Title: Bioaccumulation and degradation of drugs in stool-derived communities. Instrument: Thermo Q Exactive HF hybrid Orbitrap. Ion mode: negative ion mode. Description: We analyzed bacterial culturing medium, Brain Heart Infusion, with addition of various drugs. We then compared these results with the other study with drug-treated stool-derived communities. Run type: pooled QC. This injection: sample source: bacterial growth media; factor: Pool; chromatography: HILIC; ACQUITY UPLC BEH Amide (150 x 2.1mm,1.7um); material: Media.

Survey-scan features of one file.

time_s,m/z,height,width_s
168,447.210,3.8e5,2
168,549.088,3.6e5,2
168,406.183,3.4e5,5
168,315.168,3.3e5,2
168,210.007,3.0e5,2
168,105.032,2.4e5,2
168,435.236,2.1e5,2
168,546.242,2.1e5,4
168,381.153,2.0e5,3
168,303.120,1.9e5,3
168,379.136,1.8e5,4
168,518.248,1.8e5,2
168,176.056,1.5e5,3
169,74.024,1.3e6,2
169,403.149,1.0e6,2
169,429.199,8.4e5,3
169,546.735,7.5e5,2
169,246.110,7.5e5,3
169,586.285,6.2e5,2
169,72.008,6.1e5,2
169,369.043,4.7e5,2
169,325.053,3.9e5,2
169,445.194,3.9e5,2
169,275.125,3.4e5,5
169,295.094,3.3e5,2
169,396.209,3.2e5,5
169,474.221,3.1e5,6
169,303.083,3.0e5,5
169,335.146,2.8e5,3
169,180.077,2.5e5,2
169,529.263,1.8e5,2
169,300.120,1.7e5,9
169,287.089,1.5e5,6
169,238.987,1.1e6,2
169,182.996,5.8e5,3
169,399.054,4.9e5,3
169,604.248,4.6e5,3
169,95.024,4.3e5,2
169,405.071,4.1e5,2
169,163.024,3.6e5,5
169,111.019,3.4e5,4
169,190.971,2.9e5,4
169,211.001,2.7e5,3
169,306.083,2.7e5,3
169,132.042,2.7e5,2
169,78.958,2.0e5,4
170,138.984,1.4e6,2
170,114.019,1.4e6,2
170,147.042,1.2e6,2
170,195.992,1.0e6,2
170,183.970,9.5e5,2
170,293.099,8.2e5,2
170,389.168,7.3e5,4
170,315.081,6.3e5,3
170,502.216,5.3e5,2
170,279.018,5.2e5,2
170,201.981,4.9e5,2
170,419.131,4.5e5,2
170,365.157,4.5e5,3
170,345.050,4.5e5,3
170,629.309,4.3e5,2
170,383.115,4.3e5,2
170,268.050,3.2e5,3
170,658.306,3.1e5,3
170,404.187,3.0e5,3
170,261.073,3.0e5,3
170,260.039,2.9e5,2
170,191.068,2.9e5,5
170,364.119,2.1e5,4
170,433.242,2.1e5,2
170,328.152,2.0e5,2
170,393.164,1.9e5,2
170,361.126,1.9e5,3
170,351.141,1.7e5,2
170,261.109,1.7e5,8
170,85.029,1.5e5,3
170,516.231,1.5e5,6
170,417.163,1.3e6,2
170,244.023,9.7e5,2
170,374.169,7.5e5,2
170,393.995,7.4e5,2
170,443.080,6.3e5,2
170,253.014,6.2e5,2
170,193.035,5.9e5,4
170,145.550,5.4e5,2
170,146.543,5.2e5,2
170,205.035,5.1e5,8
170,129.019,5.0e5,3
170,286.974,4.9e5,3
170,345.142,4.9e5,5
170,409.147,4.5e5,2
170,676.307,3.7e5,2
170,94.994,3.1e5,3
170,88.987,2.8e5,4
170,191.066,2.7e5,3
170,387.061,2.5e5,3
170,382.173,2.5e5,4
170,173.009,2.5e5,5
170,357.226,2.3e5,5
170,158.082,2.0e5,4
